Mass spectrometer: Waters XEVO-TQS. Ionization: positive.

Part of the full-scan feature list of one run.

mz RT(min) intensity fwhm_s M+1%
158.016 4.23 3.0e6 16 -
195.349 4.23 2.8e6 65 -
281.090 4.23 2.7e6 37 -
127.149 4.23 1.8e6 14 -
218.978 4.23 1.6e6 12 -
102.046 4.27 3.5e6 14 -
100.893 4.27 2.8e6 24 -
216.929 4.27 2.6e6 37 -
283.139 4.27 2.5e6 29 -
113.701 4.27 2.4e6 12 -
207.196 4.27 2.3e6 22 -
280.706 4.27 2.1e6 18 -
282.947 4.27 2.0e6 27 -
206.748 4.27 1.7e6 22 -
149.051 4.30 2.9e6 67 -
223.717 4.30 2.5e6 10 -
223.140 4.30 2.3e6 14 -
157.760 4.30 1.8e6 8 -
148.730 4.33 2.8e6 20 -
223.076 4.33 2.6e6 14 -
101.149 4.33 2.0e6 14 -
87.828 4.37 4.2e6 59 -
177.291 4.37 3.3e6 31 -
117.928 4.37 3.0e6 65 -
127.726 4.37 2.7e6 20 -
207.132 4.37 2.1e6 10 -
99.548 4.40 4.1e6 90 -
129.263 4.40 3.1e6 104 -
69.064 4.40 3.1e6 75 -
86.612 4.40 2.9e6 14 -
134.130 4.40 2.1e6 24 -
198.679 4.40 2.1e6 20 -
199.127 4.44 3.9e6 80 -
150.267 4.44 3.5e6 71 -
113.893 4.44 3.3e6 47 -
193.748 4.44 3.1e6 61 -
178.892 4.44 2.7e6 41 -
117.992 4.47 3.4e6 112 -
148.794 4.47 3.3e6 35 -
114.021 4.47 3.1e6 120 -
